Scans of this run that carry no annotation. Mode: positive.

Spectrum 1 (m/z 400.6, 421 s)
mass  norm. int.
319.5  686
333.5  727
337.5  649
347.5  795
351.5  640
365.5  870
365.5  1594
383.5  733
383.5  1138
400.6  10000

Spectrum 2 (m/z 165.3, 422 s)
mass  norm. int.
55.1  1769
79.1  1581
91.1  2062
93.2  1898
95.1  1884
119.2  1877
121.2  10000
123.2  3760
137.2  3728
165.3  5000

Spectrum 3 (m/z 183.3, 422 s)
mass  norm. int.
71.1  2993
79.1  3469
95.2  2632
99.1  10000
119.2  1727
123.2  6997
137.2  3157
151.2  2258
165.3  4895
183.3  1536

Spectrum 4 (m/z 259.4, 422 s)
mass  norm. int.
104.2  2913
113.2  2415
115.2  9761
165.3  4390
169.3  1495
193.3  10000
211.3  1660
225.3  4854
228.3  3442
243.4  1506

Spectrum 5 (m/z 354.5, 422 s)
mass  norm. int.
88.1  8594
175.3  3713
203.3  4629
319.5  3723
322.4  3083
337.5  4133
337.5  4507
354.5  3025
354.5  10000
354.6  2805

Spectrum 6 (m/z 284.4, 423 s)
mass  norm. int.
178.3  4343
180.3  4541
193.3  2302
207.3  2859
210.3  8599
249.4  2676
252.4  10000
267.4  2766
284.4  4475
284.4  3110

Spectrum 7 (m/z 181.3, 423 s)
mass  norm. int.
55.1  3660
79.1  3081
93.2  5425
105.2  2717
107.2  4382
121.2  10000
123.2  3760
125.2  4224
163.3  4617
181.3  4282

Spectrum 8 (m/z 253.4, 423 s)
mass  norm. int.
133.2  590
134.2  397
147.2  439
161.2  4082
189.3  714
193.3  343
193.3  1754
194.3  1754
221.3  2252
253.4  10000

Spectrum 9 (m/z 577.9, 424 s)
mass  norm. int.
87.1  2717
89.1  10000
117.2  7817
118.2  1621
133.2  7593
173.5  3909
177.3  2656
199.3  1962
221.4  1649
577.9  2942

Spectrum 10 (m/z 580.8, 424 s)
mass  norm. int.
173.5  3833
173.5  10000
527.7  4878
545.7  5869
545.7  7827
546.7  5957
563.7  4475
563.8  5444
580.8  3650
580.8  5083

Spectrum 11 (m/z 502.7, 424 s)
mass  norm. int.
173.5  5103
389.5  4387
407.5  6426
421.6  5596
435.6  6353
435.6  5884
449.6  7588
453.6  4717
467.6  8955
467.7  10000

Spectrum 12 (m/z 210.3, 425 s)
mass  norm. int.
106.2  640
136.2  339
150.2  211
154.2  10000
196.3  2460
210.3  2991

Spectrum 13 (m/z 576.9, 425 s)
mass  norm. int.
89.1  794
117.2  10000
118.2  580
133.2  632
161.2  1111
173.5  303
177.3  229
249.4  290
576.8  260
576.9  2166

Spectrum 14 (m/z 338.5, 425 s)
mass  norm. int.
159.2  3652
219.3  5278
261.4  4136
265.4  4734
280.5  7617
303.5  3655
321.5  5713
321.5  10000
338.6  7861
338.6  4600

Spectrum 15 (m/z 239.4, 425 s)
mass  norm. int.
85.1  3560
109.2  6274
109.2  2783
119.2  2637
161.3  3877
175.3  2893
179.3  3936
193.3  10000
221.3  3557
239.4  2776

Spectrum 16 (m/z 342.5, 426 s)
mass  norm. int.
79.1  2544
265.4  2874
279.4  2285
293.4  2764
307.4  2827
307.5  2959
310.4  3374
325.5  3228
342.6  10000
342.6  3035

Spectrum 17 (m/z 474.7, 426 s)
mass  norm. int.
173.5  6665
391.5  6553
395.5  5938
409.5  7114
409.6  9829
423.6  9756
441.6  10000
445.6  6978
459.6  5679
460.7  5713

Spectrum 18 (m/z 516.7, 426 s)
mass  norm. int.
405.6  6016
423.5  4404
451.6  4851
451.6  6069
465.6  4592
469.6  3828
483.6  5298
483.7  10000
484.6  4497
487.7  4001

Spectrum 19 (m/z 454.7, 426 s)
mass  norm. int.
361.5  5024
375.5  3818
389.5  5381
393.5  5225
403.6  3628
407.5  5942
421.6  10000
421.6  7134
439.6  7490
439.6  3765

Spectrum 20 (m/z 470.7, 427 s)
mass  norm. int.
357.5  3684
375.5  4814
389.5  4041
403.5  5273
417.6  5576
421.6  5049
435.6  3306
435.6  10000
435.6  4187
453.6  6318

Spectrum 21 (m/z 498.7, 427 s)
mass  norm. int.
403.5  4790
431.6  5220
435.6  4714
445.6  5229
445.6  5859
449.6  4976
463.6  9668
463.7  10000
481.6  6729
481.7  6074

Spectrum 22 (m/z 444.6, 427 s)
mass  norm. int.
331.4  3318
349.5  5132
363.5  3247
377.5  5283
391.5  4104
391.6  3105
395.5  4365
409.6  10000
409.6  4385
427.6  4917

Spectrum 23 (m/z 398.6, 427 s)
mass  norm. int.
303.4  5532
317.5  4827
321.5  4048
331.4  4177
335.5  5659
345.5  3682
349.5  4678
363.5  10000
381.5  9849
398.6  4241

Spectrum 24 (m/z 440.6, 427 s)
mass  norm. int.
329.5  4128
347.5  4675
375.5  4731
389.5  5278
393.5  4028
393.5  4109
407.5  6187
407.6  10000
425.6  4685
425.6  6509

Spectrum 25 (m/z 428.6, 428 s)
mass  norm. int.
335.4  5479
363.5  4365
363.5  5215
367.5  4336
377.5  4316
381.5  7012
395.5  10000
395.6  7554
413.6  7031
413.6  4343

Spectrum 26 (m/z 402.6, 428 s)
mass  norm. int.
289.4  3691
307.4  5996
325.5  3413
335.4  4739
339.5  4438
353.5  4160
367.5  7476
367.5  3010
385.5  3704
402.7  10000

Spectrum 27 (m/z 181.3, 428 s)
mass  norm. int.
79.1  1359
93.2  4199
95.2  1914
107.2  1737
119.2  1490
121.2  9893
123.2  10000
135.3  1947
163.3  4553
181.3  4673

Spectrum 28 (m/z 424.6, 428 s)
mass  norm. int.
329.5  3928
343.5  3713
347.5  3801
361.5  3838
375.5  4048
389.5  9419
407.5  4685
407.6  10000
424.6  4392
424.6  6758

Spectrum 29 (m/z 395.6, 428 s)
mass  norm. int.
299.4  4424
315.5  4861
317.5  4431
361.5  8423
361.5  9224
378.5  5874
379.5  10000
379.6  8604
395.5  7852
395.6  4939

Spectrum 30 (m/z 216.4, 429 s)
mass  norm. int.
69.1  1143
93.2  1393
107.2  1149
121.2  3237
123.2  3860
135.3  2571
153.3  1270
163.3  3833
181.3  10000
198.3  4141

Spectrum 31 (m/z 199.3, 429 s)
mass  norm. int.
74.2  2483
93.2  4119
95.2  3230
107.2  2991
121.2  8901
123.2  10000
135.3  3933
139.2  2141
163.3  6001
181.3  9429

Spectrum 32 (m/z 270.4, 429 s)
mass  norm. int.
124.2  10000
150.2  2700
161.2  1958
178.3  3130
192.3  2625
193.3  2905
196.3  3142
210.3  5659
238.3  8657
252.4  3704

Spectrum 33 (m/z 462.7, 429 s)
mass  norm. int.
349.5  2529
367.5  2500
395.5  3752
427.6  2468
445.6  2622
445.6  2135
462.6  2573
462.7  4021
462.7  5273
462.7  10000

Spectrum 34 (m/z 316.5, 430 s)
mass  norm. int.
95.2  1147
189.3  1503
203.3  1594
231.3  2369
249.4  6396
267.4  3457
281.4  1847
299.4  1346
316.5  10000
316.5  6147

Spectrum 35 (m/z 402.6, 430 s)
mass  norm. int.
289.4  3618
307.4  6680
325.4  4727
335.4  6152
339.5  5117
353.5  6543
367.5  10000
367.5  4468
385.5  5112
402.7  8853

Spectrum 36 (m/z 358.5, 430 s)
mass  norm. int.
263.4  2876
263.4  2612
291.4  3328
309.4  2881
309.4  2883
323.4  3755
323.5  6494
341.5  3145
341.5  3882
358.6  10000

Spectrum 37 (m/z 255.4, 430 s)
mass  norm. int.
107.2  2578
121.2  3132
135.2  6313
149.2  2183
163.2  5005
177.3  4485
181.3  2754
195.3  7896
205.3  2021
223.3  10000

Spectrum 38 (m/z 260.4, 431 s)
mass  norm. int.
123.2  971
150.2  932
151.2  1422
165.3  1720
183.3  10000
193.3  1982
225.3  2039
243.4  2988
260.4  979
260.5  1188

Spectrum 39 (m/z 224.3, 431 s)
mass  norm. int.
79.1  1993
93.2  6450
114.1  7314
121.2  2703
123.2  2791
142.1  4150
160.1  2064
165.2  4490
183.3  2737
224.3  10000

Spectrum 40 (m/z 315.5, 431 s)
mass  norm. int.
69.1  804
81.2  996
95.2  1346
97.2  717
105.2  601
109.2  969
119.2  901
143.2  1282
189.4  1161
315.5  10000

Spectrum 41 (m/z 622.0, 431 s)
mass  norm. int.
87.1  937
89.1  5303
117.2  10000
118.2  2140
133.2  4189
173.5  3281
177.3  2179
221.4  1149
621.9  1243
622.0  2881

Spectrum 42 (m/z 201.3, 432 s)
mass  norm. int.
80.1  771
81.2  874
82.2  1091
95.2  1221
96.2  2644
106.2  2227
123.2  2668
124.2  10000
151.2  1193
152.2  8452

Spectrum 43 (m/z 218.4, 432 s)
mass  norm. int.
95.2  851
96.2  1091
106.2  989
123.2  2072
124.2  6235
151.2  1554
152.2  10000
159.2  788
184.3  3313
202.3  1367

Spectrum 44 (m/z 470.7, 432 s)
mass  norm. int.
359.5  3586
377.5  4651
391.6  3389
405.6  5645
419.6  6685
423.6  5039
437.6  10000
455.6  5259

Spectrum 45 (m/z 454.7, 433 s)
mass  norm. int.
361.5  5488
375.5  3547
389.5  4373
393.5  3835
403.6  3533
407.5  5659
421.6  10000
421.6  7637
439.6  6455
439.6  4294

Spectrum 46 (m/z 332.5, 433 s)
mass  norm. int.
107.2  2832
111.2  833
135.2  1084
153.2  3511
167.2  10000
191.3  1429
265.4  4001
297.4  1052
332.6  1573
332.6  1126

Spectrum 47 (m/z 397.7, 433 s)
mass  norm. int.
279.5  5215
280.5  844
297.5  2520
298.6  415
303.4  460
335.5  435
363.5  1065
379.6  1279
381.5  873
397.7  10000

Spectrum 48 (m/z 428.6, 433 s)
mass  norm. int.
317.5  5068
335.4  5767
363.5  5176
363.5  6362
377.5  6519
381.5  6934
381.5  5127
395.5  7822
395.6  10000
413.6  5483

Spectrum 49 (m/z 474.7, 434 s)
mass  norm. int.
361.5  5029
379.5  6597
393.5  5039
407.5  9092
421.6  5278
421.6  5405
425.6  5581
439.6  10000
439.6  6128
474.8  7339

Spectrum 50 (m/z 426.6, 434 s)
mass  norm. int.
331.4  4185
349.5  4043
363.5  5137
377.5  5537
391.5  8110
391.6  7461
409.6  9336
409.6  5469
426.6  4824
426.7  10000

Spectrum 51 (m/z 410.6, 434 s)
mass  norm. int.
315.4  1247
329.5  1193
333.5  1410
347.5  1710
361.5  1068
375.5  2686
375.6  1185
393.5  2986
410.6  1783
410.6  10000

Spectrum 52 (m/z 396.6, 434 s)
mass  norm. int.
279.5  10000
297.5  5249
315.5  2194
333.5  2465
361.5  3379
361.5  4883
379.5  4424
379.6  4487
379.6  2418
396.6  3213

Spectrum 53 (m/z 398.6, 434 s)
mass  norm. int.
280.5  3730
303.4  3191
317.5  2544
321.5  2435
335.5  2661
349.5  2681
363.5  6255
381.5  5010
398.6  2366
398.7  10000

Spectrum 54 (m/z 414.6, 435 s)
mass  norm. int.
319.4  4548
337.5  3992
347.5  4045
351.5  4133
365.5  5303
379.5  7812
379.6  5396
397.5  7134
414.7  3774
414.7  10000

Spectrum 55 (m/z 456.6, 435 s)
mass  norm. int.
345.5  3503
363.5  4470
377.5  3210
391.5  5464
395.6  3337
405.6  4543
409.6  4951
423.6  10000
423.6  3096
441.6  4641

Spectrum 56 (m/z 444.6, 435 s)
mass  norm. int.
331.4  3262
349.5  5273
363.5  3066
377.5  4773
381.5  3760
391.5  3999
395.5  6235
409.6  10000
409.6  4578
427.6  5854

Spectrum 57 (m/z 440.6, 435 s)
mass  norm. int.
103.1  10000
113.1  5571
131.2  1748
163.2  4199
243.3  2218
345.5  1300
391.5  1536
405.6  2810
423.6  2394
440.6  1259

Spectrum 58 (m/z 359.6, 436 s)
mass  norm. int.
210.4  1677
219.3  995
265.4  1234
293.4  1279
297.4  1027
311.4  1676
325.4  2112
343.5  1188
359.6  4712
359.6  10000

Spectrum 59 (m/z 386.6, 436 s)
mass  norm. int.
231.3  3521
291.4  5840
305.4  4402
309.4  3823
319.4  4836
323.5  4470
337.5  5112
351.5  10000
369.5  6821
386.6  5591

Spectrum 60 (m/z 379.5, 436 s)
mass  norm. int.
173.5  1196
250.3  1467
259.4  1660
273.4  1250
291.4  5034
348.5  1276
351.5  2529
363.5  2094
379.5  10000
379.6  1323

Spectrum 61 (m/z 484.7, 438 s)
mass  norm. int.
389.5  4146
403.6  3906
417.6  5308
431.6  5298
435.6  5210
449.6  5122
449.6  10000
450.6  4399
467.6  4109
467.7  5903

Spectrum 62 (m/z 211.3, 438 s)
mass  norm. int.
81.2  4536
95.2  5098
107.2  3887
109.2  4016
147.3  4614
151.2  4387
151.3  3997
165.3  4910
183.3  7637
211.3  10000

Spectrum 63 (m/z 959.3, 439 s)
mass  norm. int.
173.5  6069
173.5  10000
228.5  1040
235.6  1035
275.7  1110
300.3  1085
339.7  1255
387.5  1315
619.7  1315
703.1  1208

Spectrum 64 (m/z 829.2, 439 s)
mass  norm. int.
123.2  742
147.2  746
173.5  10000
181.9  807
193.2  795
318.3  879
376.7  801
791.7  1091
811.0  845
812.0  922

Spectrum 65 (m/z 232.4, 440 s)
mass  norm. int.
69.1  1937
95.2  956
97.2  2749
101.2  2800
113.2  1232
129.2  10000
155.3  5542
157.2  1449
197.3  580
215.3  2749

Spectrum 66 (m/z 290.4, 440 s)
mass  norm. int.
121.2  601
149.2  3320
163.2  1056
167.2  2174
181.3  2769
191.3  894
205.3  530
209.3  1941
223.3  10000
255.4  635

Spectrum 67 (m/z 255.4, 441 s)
mass  norm. int.
107.2  2617
121.2  2449
135.2  1852
149.2  10000
163.2  3586
181.3  3247
191.3  1320
195.3  866
205.3  1038
223.3  7715

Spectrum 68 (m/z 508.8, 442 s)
mass  norm. int.
110.2  2522
434.8  1160
472.8  1218
473.6  2069
473.7  988
490.8  4719
491.7  2073
491.8  2291
508.7  1265
508.8  10000

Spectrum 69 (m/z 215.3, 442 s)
mass  norm. int.
67.1  1920
81.2  1417
91.1  2834
105.2  1722
107.2  1700
109.2  3230
133.2  10000
151.3  5205
161.3  2349
215.3  9102

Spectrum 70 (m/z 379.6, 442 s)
mass  norm. int.
95.1  131
98.2  237
194.3  124
343.6  188
361.6  2445
362.6  498
363.5  175
379.5  150
379.6  126
379.6  10000

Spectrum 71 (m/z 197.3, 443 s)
mass  norm. int.
57.1  3503
67.1  2439
91.1  2035
109.2  2649
109.2  1962
119.2  1962
123.2  6694
133.2  2854
137.2  5225
165.3  10000

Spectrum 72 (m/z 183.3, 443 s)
mass  norm. int.
57.1  1498
81.2  2262
95.2  4248
109.2  1482
123.2  5356
137.2  2136
141.2  10000
155.3  1791
165.3  2849
183.3  8848

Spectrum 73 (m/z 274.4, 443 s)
mass  norm. int.
119.2  2023
133.2  801
147.2  637
161.3  3523
179.3  10000
189.3  1087
207.3  3025
225.3  3264
243.4  4041
257.4  1279

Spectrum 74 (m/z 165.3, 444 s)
mass  norm. int.
55.1  1962
57.1  3872
67.1  2913
91.1  2769
95.2  1801
109.2  5298
119.2  3406
123.2  4150
137.2  7461
165.3  10000

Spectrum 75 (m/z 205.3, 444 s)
mass  norm. int.
69.1  421
119.2  231
135.3  317
144.2  344
145.2  612
159.3  1037
163.3  427
177.3  263
187.3  1475
205.3  10000

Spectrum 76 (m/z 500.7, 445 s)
mass  norm. int.
387.5  3877
405.6  4851
433.6  5317
447.6  5386
451.6  4565
451.6  6177
465.6  10000
465.7  5200
466.6  3948
483.7  4998

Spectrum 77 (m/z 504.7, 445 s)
mass  norm. int.
173.5  2993
391.5  1925
409.6  1946
419.5  2039
437.6  3147
455.6  1979
469.6  2212
504.5  10000
504.8  2419
504.8  2275

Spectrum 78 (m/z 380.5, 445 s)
mass  norm. int.
233.3  899
303.4  1028
317.5  1125
345.5  1328
345.5  952
362.6  1796
363.5  1818
363.5  1082
380.5  1550
380.6  10000

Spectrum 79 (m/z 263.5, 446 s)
mass  norm. int.
132.2  2861
146.2  1428
160.2  8535
189.2  1649
190.2  5522
204.3  3398
207.3  10000
232.3  3784
263.4  1533
263.5  7852

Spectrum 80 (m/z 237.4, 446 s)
mass  norm. int.
93.2  1166
121.2  1251
135.2  1442
159.3  2573
163.2  1646
177.3  1647
181.3  1552
219.4  1462
237.3  1484
237.4  10000

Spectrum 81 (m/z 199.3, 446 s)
mass  norm. int.
93.2  2659
97.2  3108
105.2  2072
119.2  4744
121.2  10000
123.2  4333
139.2  2507
145.2  3433
163.3  4121
181.3  3638

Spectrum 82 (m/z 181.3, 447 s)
mass  norm. int.
79.1  3328
93.2  3044
97.2  4048
105.2  3967
119.2  4600
121.2  10000
123.2  5449
145.2  3271
163.3  3364
181.3  2113

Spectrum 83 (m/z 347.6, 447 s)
mass  norm. int.
81.2  868
95.2  983
97.2  703
119.2  1129
189.4  668
253.4  885
299.4  1050
313.4  781
347.5  1133
347.6  10000

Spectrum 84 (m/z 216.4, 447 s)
mass  norm. int.
93.2  1344
97.2  1968
119.2  4116
121.2  8438
123.2  2622
139.2  2054
145.2  2930
163.3  5483
181.3  10000
199.3  3877

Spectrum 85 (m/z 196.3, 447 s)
mass  norm. int.
73.0  1692
91.0  1099
105.2  680
114.1  5337
122.2  662
132.1  847
136.2  486
150.2  2212
178.3  10000
196.3  8721

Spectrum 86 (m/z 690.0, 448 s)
mass  norm. int.
173.5  266
176.3  1805
177.3  233
206.3  346
234.3  143
601.9  2625
602.0  72
602.9  1364
690.0  10000

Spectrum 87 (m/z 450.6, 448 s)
mass  norm. int.
173.5  4067
355.5  4253
387.6  3940
415.6  5156
415.6  8872
433.6  7188
433.6  10000
450.6  9521
450.7  9448
450.7  6519

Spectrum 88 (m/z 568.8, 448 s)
mass  norm. int.
83.2  1268
86.1  1959
114.2  10000
144.2  6465
515.7  1587
523.6  1335
533.7  1649
533.7  2322
551.8  2002
568.7  9517

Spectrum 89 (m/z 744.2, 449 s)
mass  norm. int.
124.2  1489
135.2  728
173.5  2472
173.5  3010
258.4  1293
276.5  1754
588.8  674
726.2  1344
727.2  1024
744.2  10000

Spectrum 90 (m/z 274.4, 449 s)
mass  norm. int.
111.2  1017
119.2  674
133.2  847
151.3  898
161.3  3330
179.3  9263
189.3  3330
197.3  917
207.3  5547
225.3  10000

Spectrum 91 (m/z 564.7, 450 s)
mass  norm. int.
83.2  880
86.1  1345
114.2  9585
144.2  5605
173.5  1614
519.6  1694
529.7  1488
547.8  1134
564.7  10000
564.8  973

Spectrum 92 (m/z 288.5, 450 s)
mass  norm. int.
95.1  5405
96.2  1766
114.2  7349
163.2  2708
193.3  1815
221.3  10000
224.4  2712
228.4  1871
253.4  3203
256.4  3137

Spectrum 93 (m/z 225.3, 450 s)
mass  norm. int.
91.1  1559
111.2  2869
119.2  2571
133.2  2208
151.3  1987
161.3  5952
165.3  1615
179.3  10000
189.3  2656
207.3  2695

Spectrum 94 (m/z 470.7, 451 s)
mass  norm. int.
81.1  5464
141.2  6089
223.2  4875
375.5  4644
403.5  5674
417.6  3782
421.6  6060
435.6  10000
435.6  5181
453.6  5923

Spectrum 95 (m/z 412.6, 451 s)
mass  norm. int.
317.5  5171
331.5  4382
345.5  3711
363.5  4536
377.5  10000
395.5  4375
395.6  7549
412.6  3474
412.6  4016
412.7  5894

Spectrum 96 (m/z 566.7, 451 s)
mass  norm. int.
86.1  1605
114.2  10000
144.2  5674
521.6  1437
531.7  1576
531.8  1420
549.7  1489
549.8  1555
566.7  9961
566.8  1447

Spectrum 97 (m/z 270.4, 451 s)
mass  norm. int.
95.1  4824
113.2  10000
123.2  3662
193.3  3630
217.3  2537
221.3  3547
235.4  9214
239.3  2944
253.4  7764
270.5  2532

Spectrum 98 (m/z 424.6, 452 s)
mass  norm. int.
329.5  3950
343.5  3181
347.5  3875
361.5  3403
375.5  3896
389.5  9009
407.6  9199
424.6  3564
424.6  5391
424.7  10000

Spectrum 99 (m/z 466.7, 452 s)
mass  norm. int.
81.1  7100
141.2  7153
219.2  10000
401.4  2881
417.6  3264
431.6  6689
431.6  3079
449.5  4160
449.6  6074
466.7  3213

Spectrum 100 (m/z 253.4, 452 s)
mass  norm. int.
95.1  8569
113.2  9727
121.2  4150
123.2  3230
175.3  4475
193.3  3740
198.2  10000
221.3  4331
235.4  5107
240.3  3210

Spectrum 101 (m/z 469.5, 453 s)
mass  norm. int.
81.1  9199
141.2  8730
173.5  2450
221.2  10000
403.4  2139
421.6  2013
435.6  3716
451.5  4060
469.5  7749
469.8  7007

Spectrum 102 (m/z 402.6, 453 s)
mass  norm. int.
234.4  5918
277.4  7144
291.4  4927
295.4  5366
309.4  7817
337.5  10000
341.5  5132
355.5  8955
369.5  9102
386.6  5005

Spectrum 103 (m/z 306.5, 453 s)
mass  norm. int.
81.2  891
95.2  1182
107.2  890
109.2  1362
163.3  1186
246.4  730
247.3  809
274.4  979
289.4  843
306.5  10000

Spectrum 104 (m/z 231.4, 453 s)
mass  norm. int.
97.2  1714
106.1  636
111.2  540
125.2  1467
139.2  6665
143.2  565
167.2  10000
173.5  586
231.3  703
231.4  465

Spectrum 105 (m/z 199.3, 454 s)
mass  norm. int.
74.2  694
79.1  573
93.2  742
97.2  1674
121.2  532
121.2  961
125.2  1125
139.2  10000
167.2  6660
181.3  738

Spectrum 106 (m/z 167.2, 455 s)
mass  norm. int.
79.1  1288
85.0  4634
93.2  1080
97.2  1147
103.1  1142
107.2  1030
125.2  1168
139.2  10000
167.2  2832
167.3  850

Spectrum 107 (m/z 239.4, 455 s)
mass  norm. int.
85.1  10000
95.2  3247
97.2  3232
107.2  3813
125.2  7344
137.2  6069
139.2  3201
179.3  5190
221.3  4390
239.4  4871

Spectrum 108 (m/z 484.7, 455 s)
mass  norm. int.
371.5  4180
389.5  4705
403.6  3853
417.6  5601
431.6  4575
435.6  6328
449.6  10000
449.7  4211
450.6  3667
467.7  6709

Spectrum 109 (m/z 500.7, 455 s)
mass  norm. int.
389.5  5684
389.5  5981
407.5  6250
435.6  8276
435.6  9165
449.6  8091
453.6  6978
453.6  6411
467.6  8965
467.7  10000

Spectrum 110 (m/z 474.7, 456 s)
mass  norm. int.
379.5  6943
407.5  8540
407.6  6387
421.6  4866
421.6  5420
425.6  7642
425.6  5435
439.6  10000
439.6  9312
474.8  5020

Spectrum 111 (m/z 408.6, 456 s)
mass  norm. int.
313.5  389
331.5  430
345.5  384
373.5  445
373.5  816
391.5  629
391.6  1124
408.6  625
408.6  665
408.6  10000

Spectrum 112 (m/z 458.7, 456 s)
mass  norm. int.
331.4  3618
345.5  3657
363.5  5469
377.5  3569
391.5  6846
405.6  3806
409.6  6543
423.6  10000
423.6  4055
441.6  5635

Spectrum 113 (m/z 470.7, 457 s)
mass  norm. int.
357.5  4548
375.5  6289
389.5  4402
403.5  6421
407.6  4534
417.6  4478
421.6  7422
435.6  10000
435.6  6436
453.6  7373

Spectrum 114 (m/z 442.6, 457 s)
mass  norm. int.
331.4  3569
349.5  6382
377.5  6680
377.5  4255
381.5  3809
391.6  4275
395.5  7676
409.6  10000
409.6  6592
427.6  6323

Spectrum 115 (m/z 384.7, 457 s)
mass  norm. int.
117.2  10000
175.3  4983
307.4  1818
331.5  1880
349.5  2085
349.5  3521
367.5  2092
367.5  2671
367.6  7563
384.6  1932

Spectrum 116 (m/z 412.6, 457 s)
mass  norm. int.
317.5  1205
331.5  888
345.5  895
349.5  1041
359.5  1011
363.5  1324
377.5  2452
394.7  2642
395.6  2157
412.7  10000

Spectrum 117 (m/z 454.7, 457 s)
mass  norm. int.
359.5  4390
373.5  3938
387.5  4102
391.6  3877
401.6  4070
405.6  4875
419.5  3286
419.6  10000
437.6  8623
454.7  4116

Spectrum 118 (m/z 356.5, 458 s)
mass  norm. int.
194.3  3301
222.3  6099
254.4  8979
279.4  3608
293.4  3499
296.4  10000
321.5  4058
324.5  4368
339.5  4893
356.6  3425

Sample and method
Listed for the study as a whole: Synechococcus, environmental samples
MS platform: Orbitrap ID-X
Preparation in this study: Solid-phase extraction (PPL) of marine DOM and algal extracts; LC-MS/MS on Orbitrap ID-X, positive mode, data-dependent MS2.
Study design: Interlaboratory comparison of LC-MS analysis of marine dissolved organic matter and algal extracts. Samples include algal extracts (A), a mixture (M), and dilutions/mixtures thereof, with blanks and QC mixes measured in triplicate in positive mode.
Material: marine dissolved organic matter
Method: Orbitrap ID-X, positive mode, MS2
Extract: PPL solid-phase extraction
Dataset: DOM Interlab-LCMS 2021 - lab13
MassIVE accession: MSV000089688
